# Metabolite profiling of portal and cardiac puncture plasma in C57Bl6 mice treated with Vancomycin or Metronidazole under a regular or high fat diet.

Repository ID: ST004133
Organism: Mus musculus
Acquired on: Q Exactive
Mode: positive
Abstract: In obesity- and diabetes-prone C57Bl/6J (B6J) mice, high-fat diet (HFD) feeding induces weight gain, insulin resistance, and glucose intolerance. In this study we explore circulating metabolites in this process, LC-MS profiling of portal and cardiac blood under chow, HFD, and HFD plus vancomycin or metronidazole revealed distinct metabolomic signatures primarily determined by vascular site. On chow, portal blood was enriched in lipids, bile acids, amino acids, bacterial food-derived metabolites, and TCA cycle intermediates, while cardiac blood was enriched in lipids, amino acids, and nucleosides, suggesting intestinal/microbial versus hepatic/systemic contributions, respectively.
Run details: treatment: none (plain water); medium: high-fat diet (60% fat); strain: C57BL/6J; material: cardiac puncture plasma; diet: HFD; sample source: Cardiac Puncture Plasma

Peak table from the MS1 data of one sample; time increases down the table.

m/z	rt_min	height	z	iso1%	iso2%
258.898	7.67	1.5e6	1	5	15
588.339	7.67	7.6e5	1	37	-
196.877	7.67	7.5e5	-	-	-
106.950	7.67	6.5e5	-	-	-
237.986	7.67	2.3e5	-	-	-
280.837	7.67	2.2e5	-	-	-
189.051	7.67	2.2e5	-	-	-
174.895	7.68	1.3e6	-	-	-
576.339	7.68	7.6e5	1	29	-
644.268	7.68	6.3e5	1	31	-
342.858	7.68	4.2e5	-	-	-
608.306	7.68	3.2e5	-	-	-
364.798	7.68	1.7e5	-	-	-
86.096	7.68	6.0e5	-	-	-
426.819	7.68	4.9e5	-	-	-
192.909	7.68	4.3e5	-	-	-
193.997	7.68	1.7e5	-	-	-
296.811	7.69	3.5e5	-	-	-
233.077	7.69	3.5e5	-	-	-
510.780	7.69	2.9e5	-	-	-
453.734	7.69	2.9e5	2	49	-
464.199	7.69	2.7e5	2	44	-
176.893	7.69	1.7e5	-	-	-
212.851	7.69	1.6e6	-	-	-
214.849	7.69	3.6e5	-	-	-
526.755	7.70	1.0e6	-	-	-
570.342	7.70	6.3e5	-	-	-
166.950	7.70	2.0e5	-	-	-
796.606	7.70	1.8e5	-	-	-
358.832	7.70	1.5e6	-	-	-
105.110	7.70	1.4e6	-	-	-
442.793	7.70	1.3e6	1	8	39
690.250	7.70	7.4e5	1	30	20
626.688	7.70	6.2e5	-	-	-
610.713	7.70	4.9e5	-	-	-
360.830	7.70	4.4e5	-	-	-
126.920	7.70	4.3e5	-	-	-
628.686	7.70	3.7e5	-	-	-
546.725	7.70	2.7e5	-	-	-
612.712	7.70	2.6e5	-	-	-
712.646	7.70	2.6e5	-	-	-
778.633	7.70	2.5e5	-	-	-
462.764	7.70	2.2e5	-	-	-
542.728	7.70	2.4e6	1	7	46
374.806	7.70	2.0e6	1	5	36
252.044	7.70	9.4e5	-	-	-
294.841	7.70	7.2e5	-	-	-
528.753	7.70	4.5e5	-	-	-
710.647	7.70	4.3e5	-	-	-
79.989	7.70	3.6e5	-	-	-
210.881	7.70	3.5e5	-	-	-
380.772	7.70	2.9e5	-	-	-
794.609	7.70	2.2e5	-	-	-
120.065	7.71	2.5e6	-	-	-
726.212	7.71	9.3e5	1	34	-
632.311	7.71	1.7e5	-	-	-
694.673	7.71	3.3e5	-	-	-
774.211	7.71	2.2e5	-	-	-
696.672	7.71	1.9e5	-	-	-
586.324	7.72	5.8e5	1	45	-
798.230	7.72	2.6e5	-	-	-
531.819	7.72	2.3e5	-	-	-
730.243	7.72	2.6e6	1	30	27
86.096	7.72	2.2e6	-	-	-
631.313	7.72	3.9e5	-	-	-
710.238	7.72	2.9e5	-	-	-
254.159	7.72	2.5e5	-	-	-
619.256	7.72	2.1e5	-	-	-
548.369	7.73	8.8e5	-	-	-
608.292	7.73	5.5e5	1	40	-
365.895	7.73	2.4e5	-	-	-
71.808	7.73	2.1e5	-	-	-
515.847	7.73	1.9e5	-	-	-
794.198	7.73	1.9e5	-	-	-
714.269	7.73	6.5e5	1	38	-
561.293	7.73	5.0e5	-	-	-
447.859	7.73	3.4e5	-	-	-
615.779	7.73	2.5e5	-	-	-
728.211	7.73	2.4e5	-	-	-
431.885	7.73	2.2e5	-	-	-
124.999	7.73	1.9e5	-	-	-
630.309	7.74	1.5e6	-	-	-
279.937	7.74	1.0e6	-	-	-
74.060	7.74	9.0e5	-	-	-
363.897	7.74	8.8e5	-	-	-
618.252	7.74	7.8e5	-	-	-
750.210	7.74	3.5e5	1	44	-
207.205	7.74	3.1e5	-	-	-
520.296	7.74	3.1e5	-	-	-
715.303	7.74	2.8e5	-	-	-
702.212	7.74	2.1e5	-	-	-
666.252	7.74	1.4e6	1	31	15
131.090	7.74	4.1e5	-	-	-
281.935	7.74	2.6e5	-	-	-
734.238	7.74	2.5e5	-	-	-
585.291	7.74	5.0e5	-	-	-
261.926	7.74	2.9e5	-	-	-
599.806	7.74	1.9e5	-	-	-
584.307	7.75	1.9e6	1	34	-
719.335	7.75	6.0e5	1	36	-
347.923	7.75	4.5e5	-	-	-
263.963	7.75	3.9e5	-	-	-
247.127	7.75	3.4e5	-	-	-
506.358	7.75	2.4e5	-	-	-
650.278	7.75	4.7e5	-	-	-
352.989	7.75	3.1e5	-	-	-
728.228	7.75	2.3e5	-	-	-
703.360	7.76	3.1e5	-	-	-
330.109	7.76	2.2e5	-	-	-
644.269	7.76	9.2e5	1	29	-
223.971	7.76	6.8e5	-	-	-
556.276	7.76	4.3e5	1	18	-
207.997	7.76	2.9e5	-	-	-
739.303	7.76	2.9e5	-	-	-
84.044	7.76	2.8e5	-	-	-
337.015	7.76	2.1e5	-	-	-
245.952	7.76	1.8e5	-	-	-
180.002	7.77	2.6e6	1	5	9
130.049	7.77	9.4e5	-	-	-
628.294	7.77	5.2e5	1	39	-
717.319	7.77	2.1e5	1	34	-
331.949	7.77	1.8e5	-	-	-
103.130	7.77	1.7e5	-	-	-
74.060	7.77	2.1e6	-	-	-
701.345	7.77	2.0e5	-	-	-
651.280	7.77	1.9e5	-	-	-
712.253	7.77	1.7e5	-	-	-
164.028	7.78	5.2e5	-	-	-
104.070	7.78	4.5e5	-	-	-
130.586	7.78	2.3e5	-	-	-
102.127	7.78	2.2e6	-	-	-
548.309	7.78	1.5e6	1	32	4
532.277	7.78	3.3e5	1	44	-
126.054	7.78	2.3e5	-	-	-
158.921	7.78	1.8e5	-	-	-
106.049	7.79	2.2e6	-	-	-
532.335	7.79	3.3e5	-	-	-
580.276	7.79	2.1e5	-	-	-
150.112	7.79	4.0e5	-	-	-
90.976	7.79	2.7e5	-	-	-
143.153	7.79	2.6e5	-	-	-
376.205	7.79	2.6e5	-	-	-
612.319	7.79	1.8e5	-	-	-
626.278	7.80	5.9e5	-	-	-
130.086	7.80	3.3e5	-	-	-
502.324	7.80	2.1e5	-	-	-
561.293	7.81	4.1e5	-	-	-
139.122	7.81	2.1e5	-	-	-
247.172	7.81	1.8e5	-	-	-
165.987	7.81	8.4e5	-	-	-
181.961	7.81	5.7e5	-	-	-
610.304	7.81	3.5e5	-	-	-
627.281	7.81	2.1e5	-	-	-
130.082	7.82	4.5e5	-	-	-
128.106	7.82	1.8e5	-	-	-
246.168	7.82	1.5e6	-	-	-
560.290	7.82	1.2e6	-	-	-
150.013	7.82	4.7e5	-	-	-
790.481	7.82	2.1e5	-	-	-
127.029	7.82	1.9e5	-	-	-
86.096	7.83	1.0e6	-	-	-
536.291	7.83	1.3e6	1	36	-
88.039	7.83	6.5e5	-	-	-
509.341	7.83	2.3e5	-	-	-
510.390	7.84	6.3e5	1	26	-
777.980	7.84	2.4e5	-	-	-
318.189	7.84	1.9e5	-	-	-
124.082	7.84	8.1e5	-	-	-
502.325	7.84	3.6e5	1	48	-
160.155	7.84	1.8e5	-	-	-
508.337	7.85	9.0e5	-	-	-
124.333	7.85	1.8e5	-	-	-
270.579	7.85	1.8e5	-	-	-
124.999	7.85	1.8e5	-	-	-
599.434	7.85	2.0e5	-	-	-
778.482	7.85	2.0e5	-	-	-
124.082	7.86	8.5e5	-	-	-
602.279	7.86	5.9e5	-	-	-
789.980	7.86	1.8e5	-	-	-
465.283	7.86	4.2e5	2	65	-
540.303	7.86	2.3e5	-	-	-
245.148	7.86	1.9e5	-	-	-
540.363	7.87	7.6e5	1	38	7
116.106	7.87	4.0e5	-	-	-
479.325	7.87	2.9e5	-	-	-
586.305	7.88	6.4e5	1	33	-
765.980	7.88	2.2e5	2	82	-
508.373	7.88	1.2e6	1	29	-
556.276	7.88	2.7e5	-	-	-
120.101	7.89	1.3e6	1	3	-
90.976	7.90	4.2e5	-	-	-
81.017	7.90	2.4e5	-	-	-
105.110	7.90	4.3e5	-	-	-
244.153	7.92	2.4e5	-	-	-
421.256	7.92	1.8e5	-	-	-
532.277	7.93	2.4e6	1	30	-
482.321	7.93	2.1e6	1	29	5
72.080	7.93	1.8e5	-	-	-
516.303	7.93	2.5e6	1	29	-
520.278	7.93	6.3e5	1	25	9
627.330	7.93	4.5e5	1	32	-
645.320	7.93	3.3e5	1	32	16
697.332	7.93	2.2e5	1	40	-
582.292	7.93	2.1e5	1	30	-
629.346	7.94	1.0e6	1	31	-
504.303	7.94	7.0e5	1	23	-
562.323	7.94	3.9e5	1	36	-
584.289	7.94	2.5e5	1	30	-
492.306	7.94	4.6e5	1	30	-
646.119	7.94	3.2e5	1	21	-
662.093	7.94	2.0e5	1	28	-
388.023	7.94	2.0e5	-	-	-
329.007	7.95	7.0e5	1	9	-
535.092	7.95	2.9e5	-	-	-
551.066	7.95	2.4e5	1	8	-
344.981	7.95	2.2e5	-	-	-
151.990	7.95	2.0e5	-	-	-
483.079	7.95	1.8e5	-	-	-
165.966	7.95	1.3e6	1	4	18
372.049	7.95	1.1e6	1	12	8
520.314	7.95	8.9e5	1	36	8
522.353	7.95	6.6e5	-	-	-
261.021	7.95	6.1e5	1	9	10
653.346	7.95	3.3e5	1	34	-
547.354	7.95	1.7e5	-	-	-
149.992	7.95	2.6e6	-	-	-
245.047	7.95	1.2e6	1	8	-
313.033	7.95	8.6e5	1	13	-
578.133	7.95	3.9e5	1	14	-
786.593	7.95	3.4e5	-	-	-
758.562	7.95	3.0e5	1	52	-
131.081	7.95	3.0e5	-	-	-
91.051	7.95	2.7e5	-	-	-
689.161	7.95	2.7e5	1	33	-
356.075	7.96	2.4e6	-	-	-
202.118	7.96	1.2e6	-	-	-
467.105	7.96	5.2e5	1	14	-
572.326	7.96	1.9e5	-	-	-
504.339	7.97	1.8e6	1	29	3
546.350	7.97	6.0e5	-	-	-
615.367	7.97	4.6e5	1	38	-
348.068	7.97	9.3e5	1	12	-
118.086	7.97	6.4e5	-	-	-
357.079	7.97	2.5e5	-	-	-
787.597	7.97	1.8e5	-	-	-
601.316	7.98	4.7e5	1	26	-
566.318	7.98	2.5e5	-	-	-
782.561	7.98	1.9e5	1	46	-
490.288	7.98	2.1e6	1	24	3
506.262	7.98	1.4e6	1	24	8
512.332	7.98	8.9e5	1	24	5
474.288	7.98	2.6e5	2	42	-
558.273	7.98	1.8e5	1	16	-
132.065	7.99	6.2e5	-	-	-
156.016	7.99	5.2e5	-	-	-
534.314	7.99	4.4e5	1	28	-
550.288	7.99	3.7e5	1	25	5
355.279	7.99	1.4e6	1	17	-
140.042	7.99	3.3e5	-	-	-
118.060	8.00	9.0e5	1	5	-
487.296	8.00	3.1e5	2	45	-
131.117	8.00	2.5e5	-	-	-
143.117	8.01	3.7e5	-	-	-
106.086	8.01	2.9e5	-	-	-
304.173	8.01	4.9e5	-	-	-
76.039	8.03	3.0e5	-	-	-
146.979	8.03	2.6e5	-	-	-
114.091	8.03	9.1e5	1	8	-
143.117	8.04	7.3e5	1	7	-
143.153	8.04	5.2e5	-	-	-
126.091	8.04	3.8e5	1	9	-
133.068	8.04	2.9e5	1	12	-
563.798	8.04	2.5e5	2	54	-
270.108	8.04	2.2e5	1	18	-
552.808	8.04	2.1e5	2	67	-
530.826	8.04	1.9e5	2	64	-
334.257	8.05	7.7e5	1	19	-
171.185	8.05	7.0e5	-	-	-
167.633	8.05	1.7e5	2	21	-
254.134	8.05	3.5e5	1	11	-
429.243	8.05	3.1e5	1	26	-
134.044	8.05	2.7e5	-	-	-
233.677	8.05	2.3e5	2	30	-
76.039	8.05	2.6e6	-	-	-
171.148	8.05	7.5e5	-	-	-
103.130	8.05	2.2e5	-	-	-
204.675	8.06	2.7e5	-	-	-
87.055	8.07	7.6e5	1	4	-
116.034	8.07	3.6e5	-	-	-
541.817	8.07	2.7e5	1	19	-
418.294	8.07	2.2e5	2	55	-
134.063	8.07	6.3e5	1	15	-
354.137	8.07	3.8e5	-	-	-
358.206	8.07	2.1e5	1	17	-
154.047	8.07	1.9e5	1	18	-
518.319	8.08	1.2e6	1	28	-
120.002	8.08	1.1e6	-	-	-
331.057	8.08	6.5e5	1	11	-
485.092	8.08	4.0e5	-	-	-
347.031	8.08	3.9e5	1	12	-
543.322	8.08	2.5e5	-	-	-
391.120	8.08	2.2e5	1	21	-
428.071	8.08	2.0e5	1	18	-
171.016	8.08	2.6e6	1	5	8
189.051	8.08	1.8e5	-	-	-
672.352	8.08	1.8e5	1	30	-
177.024	8.09	2.4e6	1	4	-
192.998	8.09	1.6e6	1	5	6
208.971	8.09	5.2e5	-	-	-
274.037	8.09	2.3e5	-	-	-
647.313	8.09	4.2e5	2	64	-
546.350	8.09	4.1e5	1	30	-
625.332	8.09	4.1e5	2	70	-
636.323	8.09	3.6e5	2	56	-
135.976	8.09	3.2e5	-	-	-
152.067	8.09	3.1e5	-	-	-
213.037	8.09	2.4e5	-	-	-
633.318	8.09	1.9e5	2	71	-
371.050	8.09	1.7e5	-	-	-
77.042	8.09	1.7e5	-	-	-
120.003	8.10	1.1e6	-	-	-
346.007	8.10	5.6e5	-	-	-
427.300	8.10	5.2e5	2	40	-
175.082	8.10	2.4e5	-	-	-
614.340	8.10	2.2e5	2	66	-
658.305	8.10	1.9e5	2	77	-
496.802	8.12	2.0e5	2	42	-
345.136	8.12	1.8e6	1	13	4
169.057	8.13	8.8e5	-	-	-
348.745	8.13	2.1e5	2	37	-
75.099	8.14	5.4e5	-	-	-
496.301	8.14	4.6e5	-	-	-
173.077	8.14	3.3e5	-	-	-
173.200	8.14	3.3e5	1	14	-
167.012	8.14	1.9e5	-	-	-
125.986	8.14	1.7e5	-	-	-
217.103	8.14	2.0e5	-	-	-
131.052	8.15	6.2e5	-	-	-
239.147	8.15	2.0e5	-	-	-
151.143	8.16	6.8e5	1	8	-
84.044	8.16	1.1e6	-	-	-
509.309	8.16	2.2e5	-	-	-
467.230	8.17	1.9e5	-	-	-
110.026	8.17	4.0e5	-	-	-
207.013	8.17	1.2e6	1	6	-
203.113	8.17	3.8e5	-	-	-
70.065	8.18	1.1e6	-	-	-
272.206	8.18	3.6e5	-	-	-
127.049	8.18	2.8e5	-	-	-
186.028	8.18	2.4e5	-	-	-
302.157	8.18	2.2e5	-	-	-
418.294	8.18	2.2e5	2	57	-
526.120	8.18	2.2e5	1	16	-
222.987	8.18	2.8e5	-	-	-
167.021	8.19	1.9e6	1	8	-
244.585	8.19	7.2e5	2	36	-
168.005	8.19	5.9e5	-	-	-
129.065	8.19	1.8e5	-	-	-
102.054	8.20	3.7e5	-	-	-
241.078	8.20	1.7e5	-	-	-
101.070	8.20	2.2e6	1	5	-
148.073	8.20	1.9e6	1	4	-
488.164	8.20	1.2e6	1	26	-
116.065	8.20	1.1e6	-	-	-
171.075	8.20	8.7e5	-	-	-
219.096	8.20	8.7e5	-	-	-
171.148	8.20	7.6e5	-	-	-
167.153	8.20	2.9e5	-	-	-
290.158	8.21	2.4e6	1	19	-
116.066	8.21	1.5e6	-	-	-
315.125	8.21	1.2e6	-	-	-
337.107	8.21	7.0e5	-	-	-
375.062	8.21	3.3e5	-	-	-
192.042	8.21	2.0e5	-	-	-
160.154	8.21	1.7e5	-	-	-
170.055	8.21	5.2e5	-	-	-
153.034	8.21	3.1e5	-	-	-
543.113	8.21	2.6e5	-	-	-
161.091	8.22	2.1e5	-	-	-
269.693	8.22	2.3e5	-	-	-
695.186	8.22	2.2e5	-	-	-
203.138	8.22	4.5e5	-	-	-
114.091	8.22	2.2e5	-	-	-
231.132	8.23	4.2e5	-	-	-
114.066	8.23	2.3e5	-	-	-
527.140	8.23	5.9e5	-	-	-
157.096	8.23	2.5e5	-	-	-
100.075	8.23	2.4e5	-	-	-
187.125	8.23	2.1e5	-	-	-
359.089	8.24	6.3e5	1	12	-
120.065	8.24	2.2e5	-	-	-
240.100	8.24	5.5e5	-	-	-
160.034	8.25	2.2e6	1	5	-
176.007	8.25	3.3e5	-	-	-
138.052	8.26	2.7e6	1	7	-
328.083	8.26	2.0e5	-	-	-
297.077	8.26	1.8e5	-	-	-
247.165	8.26	1.0e6	-	-	-
382.117	8.26	2.8e5	1	28	-
360.135	8.27	1.2e6	1	24	3
